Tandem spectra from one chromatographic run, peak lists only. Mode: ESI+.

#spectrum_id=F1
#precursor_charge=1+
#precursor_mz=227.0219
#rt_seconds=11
No.,Peak m/z,RA
1,57.0704,100
2,221.1923,85
3,69.0705,66
4,55.0548,65
5,83.0861,59
6,121.0650,44
7,145.1019,41
8,173.1326,41
9,105.0704,39
10,86.0966,38
11,159.0802,38
12,171.0794,35
13,119.0859,32
14,97.1022,32
15,95.0860,31
16,209.0960,31
17,171.1163,31
18,93.0705,29
19,185.1325,29
20,147.0802,28
21,74.0507,26
$$$$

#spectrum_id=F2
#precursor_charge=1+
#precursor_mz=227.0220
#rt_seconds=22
No.,Peak m/z,RA
1,69.0702,100
2,55.0548,80
3,83.0858,66
4,57.0703,64
5,71.0861,51
6,123.0802,43
7,95.0859,42
8,81.0700,36
9,185.1314,36
10,172.2023,35
11,119.0855,34
12,57.0339,31
13,67.0547,31
14,159.1181,30
15,125.9725,28
16,135.0803,27
17,107.0854,26
18,147.0802,25
$$$$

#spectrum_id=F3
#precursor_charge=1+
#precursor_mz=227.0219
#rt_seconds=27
No.,Peak m/z,RA
1,69.0704,100
2,57.0705,98
3,55.0548,67
4,171.0799,65
5,95.0858,47
6,105.0705,45
7,86.0967,42
8,81.0700,40
9,171.1170,40
10,147.0802,39
11,57.0341,35
12,83.0859,35
13,145.1008,35
14,67.9346,32
15,157.1015,32
16,67.0549,31
17,167.1058,31
18,169.1017,28
19,121.1010,25
$$$$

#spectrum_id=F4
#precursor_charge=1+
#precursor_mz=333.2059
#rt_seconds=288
No.,Peak m/z,RA
1,95.0858,100
2,333.2050,100
3,109.1014,96
4,81.0704,84
5,107.0857,81
6,93.0703,71
7,60.0450,71
8,121.1015,71
9,119.0858,69
10,269.1886,67
11,74.0970,67
12,133.1013,66
13,105.0702,62
14,145.1011,61
15,159.1168,52
16,231.1382,52
17,147.1164,51
18,245.1901,49
19,171.1167,49
20,217.9543,48
21,121.0650,47
22,84.0810,45
23,149.0964,45
24,69.0705,43
25,123.1172,43
26,123.0802,43
27,109.0651,43
28,137.0960,43
$$$$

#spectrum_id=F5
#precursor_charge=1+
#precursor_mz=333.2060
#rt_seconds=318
No.,Peak m/z,RA
1,95.0859,100
2,333.2037,95
3,121.1013,89
4,159.1167,86
5,147.1167,81
6,287.1998,80
7,107.0858,74
8,199.1481,73
9,93.0702,72
10,133.1012,72
11,119.0857,70
12,81.0704,70
13,269.1892,69
14,105.0702,65
15,145.1008,63
16,173.1324,55
17,85.0652,54
18,135.1170,53
19,157.1011,51
20,60.0451,50
21,109.1014,50
22,200.1514,49
23,131.0857,48
24,71.0497,48
25,123.0803,47
26,175.1118,43
27,149.0959,40
28,141.0159,39
$$$$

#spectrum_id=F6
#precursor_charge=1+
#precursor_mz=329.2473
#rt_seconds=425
No.,Peak m/z,RA
1,147.0804,100
2,109.1015,97
3,95.0860,91
4,107.0858,89
5,119.0856,80
6,81.0704,73
7,269.2265,72
8,133.1012,68
9,211.1477,67
10,159.1168,67
11,147.1169,65
12,121.1014,61
13,253.1944,59
14,269.1902,58
15,60.0451,50
16,93.0702,49
17,145.1011,48
18,69.0704,48
19,171.1168,46
20,173.1327,46
21,155.0855,44
22,105.0702,41
23,123.1169,40
24,197.1324,40
25,199.1483,39
26,271.2056,37
27,161.0962,37
28,85.0652,36
$$$$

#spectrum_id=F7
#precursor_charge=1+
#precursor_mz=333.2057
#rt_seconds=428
No.,Peak m/z,RA
1,269.1897,100
2,95.0859,97
3,109.1014,92
4,107.0858,85
5,333.2041,83
6,287.2001,83
7,121.1014,81
8,93.0703,69
9,81.0703,69
10,60.0451,68
11,145.1012,65
12,159.1170,64
13,147.1169,64
14,133.1012,63
15,119.0856,57
16,271.2055,55
17,241.1949,52
18,315.1949,50
19,105.0703,46
20,193.1220,42
21,163.1116,39
22,135.1166,39
23,171.1171,38
24,259.2047,37
25,123.1172,37
26,149.0957,35
27,69.0705,34
28,137.0961,34
$$$$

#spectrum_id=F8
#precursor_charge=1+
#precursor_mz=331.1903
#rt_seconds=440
No.,Peak m/z,RA
1,331.1880,100
2,95.0858,64
3,287.2003,62
4,269.1898,60
5,109.1014,55
6,107.0858,52
7,81.0703,51
8,285.1838,51
9,121.1015,49
10,203.1063,47
11,119.0855,43
12,215.1430,42
13,133.1012,39
14,93.0703,38
15,163.0750,36
16,159.1169,36
17,60.0450,35
18,315.1952,35
19,147.1168,35
20,145.1012,33
21,149.0957,32
22,131.0856,32
23,98.9844,31
24,147.0808,31
25,218.0277,31
26,71.0496,31
27,161.0962,30
28,69.0703,29
$$$$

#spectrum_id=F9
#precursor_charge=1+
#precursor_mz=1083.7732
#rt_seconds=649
No.,Peak m/z,RA
1,1083.7723,100
2,216.8891,1
3,119.0854,1
4,95.0860,1
5,270.9280,1
6,100.1124,1
7,81.0702,1
8,107.0857,1
9,89.0600,1
10,109.1015,1
11,281.2481,1
12,271.1788,1
13,121.1013,1
14,93.0703,1
15,969.6483,1
16,141.0160,1
$$$$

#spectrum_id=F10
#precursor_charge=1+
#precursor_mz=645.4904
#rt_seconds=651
No.,Peak m/z,RA
1,645.4902,100
2,74.0970,1
$$$$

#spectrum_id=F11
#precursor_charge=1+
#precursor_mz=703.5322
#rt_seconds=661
No.,Peak m/z,RA
1,703.5321,100
2,74.0970,1
3,175.8744,1
4,151.0614,1
$$$$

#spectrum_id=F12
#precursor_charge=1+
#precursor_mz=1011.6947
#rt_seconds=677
No.,Peak m/z,RA
1,1011.6945,100
2,71.0861,2
3,271.1512,2
4,761.5026,2
5,939.5984,2
6,74.0970,2
7,85.1017,2
8,111.0419,1
9,673.4479,1
10,777.4974,1
11,409.2922,1
12,783.4836,1
13,585.3962,1
14,141.0157,1
15,497.3447,1
16,689.4467,1
17,155.0680,1
18,315.1771,1
19,733.4698,1
20,252.9097,1
21,287.1461,1
22,940.6012,1
23,321.2397,1
24,453.3204,1
25,95.0858,1
26,601.3941,1
27,645.4199,1
28,365.2661,1
$$$$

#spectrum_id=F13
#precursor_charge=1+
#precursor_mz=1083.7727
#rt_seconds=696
No.,Peak m/z,RA
1,1083.7732,100
2,95.0858,1
3,270.9274,1
4,81.0703,1
5,217.2337,1
6,969.6498,1
7,109.1016,1
8,107.0860,1
9,136.0619,1
10,159.1172,1
11,133.1012,1
12,271.1790,1
13,93.0702,1
14,121.1013,1
15,971.6828,1
16,135.1170,1
17,119.0858,1
18,191.1798,1
$$$$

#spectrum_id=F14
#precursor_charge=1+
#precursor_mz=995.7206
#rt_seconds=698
No.,Peak m/z,RA
1,995.7193,100
2,74.0970,2
3,95.0860,2
4,81.0703,1
5,69.0705,1
6,97.1016,1
7,109.1015,1
8,83.0860,1
9,121.1013,1
10,248.9161,1
11,71.0861,1
12,107.0858,1
13,93.0703,1
14,135.1168,1
15,110.8551,1
16,249.1676,1
17,85.1017,1
18,341.1969,1
$$$$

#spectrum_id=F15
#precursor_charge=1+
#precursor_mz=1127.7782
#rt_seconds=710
No.,Peak m/z,RA
1,1127.7789,100
2,271.1512,2
3,789.5342,2
4,1055.6803,1
5,111.0420,1
6,871.5408,1
7,877.5814,1
8,701.4835,1
9,315.1761,1
10,1056.6874,1
11,893.5803,1
12,613.4274,1
13,805.5240,1
14,437.3212,1
15,216.8868,1
16,761.5004,1
17,155.0679,1
18,849.5569,1
19,281.9294,1
20,878.5837,1
21,717.4779,1
22,95.0860,1
23,481.3498,1
24,569.4026,1
25,287.1465,1
26,657.4559,1
27,629.4241,1
28,1013.6949,1
$$$$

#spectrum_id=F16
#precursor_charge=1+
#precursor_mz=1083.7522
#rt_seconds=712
No.,Peak m/z,RA
1,1083.7523,100
2,271.1523,2
3,1011.6620,2
4,849.5536,2
5,833.5586,2
6,745.5095,2
7,111.0419,2
8,657.4571,2
9,827.5132,1
10,100.1124,1
11,761.5007,1
12,481.3480,1
13,155.0676,1
14,805.5289,1
15,1012.6621,1
16,315.1774,1
17,673.4479,1
18,525.3770,1
19,569.4019,1
20,270.9228,1
21,287.1461,1
22,437.3220,1
23,393.2975,1
24,95.0860,1
25,717.4750,1
26,227.1254,1
27,350.2777,1
28,834.5579,1
$$$$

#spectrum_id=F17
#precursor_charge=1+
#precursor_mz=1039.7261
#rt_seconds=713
No.,Peak m/z,RA
1,1039.7262,100
2,74.0969,2
3,271.1511,2
4,783.4853,1
5,967.6357,1
6,100.1124,1
7,789.5307,1
8,111.0419,1
9,701.4811,1
10,437.3243,1
11,259.9173,1
12,155.0677,1
13,717.4769,1
14,315.1774,1
15,525.3755,1
16,805.5270,1
17,613.4288,1
18,761.5025,1
19,968.6362,1
20,287.1455,1
21,95.0859,1
22,629.4271,1
23,481.3483,1
24,784.4890,1
25,227.1246,1
26,81.0704,1
27,199.0941,1
28,260.1686,1
$$$$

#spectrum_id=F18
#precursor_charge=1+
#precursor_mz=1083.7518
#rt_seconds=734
No.,Peak m/z,RA
1,1083.7524,100
2,827.5125,2
3,95.0858,2
4,109.1014,2
5,81.0705,2
6,271.1527,1
7,107.0855,1
8,971.6850,1
9,969.6714,1
10,121.1011,1
11,970.6625,1
12,191.1801,1
13,828.5203,1
14,745.5079,1
15,761.5034,1
16,93.0703,1
17,111.0422,1
18,136.0618,1
19,569.4003,1
20,105.0704,1
21,270.9227,1
22,657.4545,1
23,833.5593,1
24,849.5514,1
25,135.1172,1
26,972.6864,1
27,100.1125,1
28,173.1326,1
$$$$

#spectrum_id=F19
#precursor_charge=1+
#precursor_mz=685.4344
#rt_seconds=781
No.,Peak m/z,RA
1,685.4351,100
2,670.4113,1
$$$$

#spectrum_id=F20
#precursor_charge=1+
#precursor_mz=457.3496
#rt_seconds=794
No.,Peak m/z,RA
1,457.3513,100
2,74.0969,6
3,95.0859,3
4,57.0705,3
5,71.0860,3
6,129.9892,2
7,81.0704,2
8,142.9184,2
$$$$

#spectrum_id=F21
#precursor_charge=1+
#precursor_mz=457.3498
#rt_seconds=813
No.,Peak m/z,RA
1,457.3516,100
2,74.0970,7
3,136.0618,5
4,60.0451,5
5,95.0859,3
6,184.8896,3
7,261.1303,2
8,443.2842,2
9,352.8391,2
10,64.9781,2
11,50.9271,2
12,277.0916,2
13,81.0704,2
14,55.0548,2
15,108.0427,2
16,90.9778,2
$$$$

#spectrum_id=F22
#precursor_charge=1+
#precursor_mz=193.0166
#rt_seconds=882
No.,Peak m/z,RA
1,107.0854,100
2,81.0701,94
3,119.0858,94
4,121.1013,92
5,95.0859,92
6,135.1169,90
7,93.0701,87
8,188.9242,82
9,167.0554,79
10,133.1006,73
11,149.0962,61
12,135.0441,58
13,177.1636,57
14,83.0856,57
15,147.1161,56
16,135.0799,54
17,175.1472,52
18,149.0452,52
19,69.0704,48
20,67.0547,48
21,109.1005,47
22,123.0806,44
23,105.0701,42
24,175.0737,38
25,177.0906,37
26,149.0591,36
27,100.8938,33
28,161.1301,31
$$$$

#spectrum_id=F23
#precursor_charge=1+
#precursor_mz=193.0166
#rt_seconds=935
No.,Peak m/z,RA
1,93.0700,100
2,107.0855,96
3,95.0856,85
4,167.0553,81
5,121.1007,80
6,147.1160,80
7,109.0647,70
8,109.1014,70
9,119.0852,69
10,149.0593,68
11,135.1165,68
12,149.0959,68
13,81.0701,67
14,149.0452,64
15,105.0699,63
16,133.1010,63
17,69.0702,58
18,135.0799,56
19,57.0704,55
20,79.0546,49
21,104.0704,49
22,73.0471,45
23,67.0546,43
24,137.0596,43
25,193.0172,42
26,137.0960,40
27,56.0502,37
28,97.0651,36
$$$$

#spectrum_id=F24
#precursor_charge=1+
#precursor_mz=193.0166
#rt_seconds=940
No.,Peak m/z,RA
1,107.0856,100
2,167.0552,100
3,95.0858,96
4,133.1007,89
5,93.0704,89
6,121.1012,83
7,109.0648,73
8,81.0702,71
9,149.0962,70
10,135.0798,64
11,135.1167,62
12,149.0445,56
13,147.1157,52
14,105.0701,52
15,121.0641,51
16,109.1012,50
17,73.0472,49
18,57.0705,47
19,119.0851,45
20,55.0549,45
21,147.0810,44
22,129.0735,43
23,69.0703,43
24,137.0592,41
25,193.0162,41
26,137.0955,41
27,97.0649,40
28,123.1163,39
$$$$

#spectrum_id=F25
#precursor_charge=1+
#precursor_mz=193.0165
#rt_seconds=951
No.,Peak m/z,RA
1,135.1171,100
2,81.0705,99
3,57.0705,96
4,93.0704,95
5,167.0559,91
6,107.0859,89
7,109.1013,83
8,95.0859,80
9,119.0857,69
10,147.1165,64
11,149.0597,64
12,121.1011,63
13,149.0962,63
14,149.0455,60
15,135.0805,58
16,109.0649,53
17,104.0709,53
18,169.0347,52
19,193.0178,43
20,133.1011,43
21,73.0475,41
22,105.0703,40
23,71.0497,39
24,123.0816,39
25,149.1328,38
26,89.0607,38
27,67.0548,37
28,69.0707,36
$$$$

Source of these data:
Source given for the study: environmental samples
MS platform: Q Exactive HF
Preparation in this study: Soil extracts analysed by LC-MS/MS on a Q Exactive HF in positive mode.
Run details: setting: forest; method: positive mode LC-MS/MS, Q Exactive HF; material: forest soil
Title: Tuebingen Forest Soil Meta-Metabolome
MassIVE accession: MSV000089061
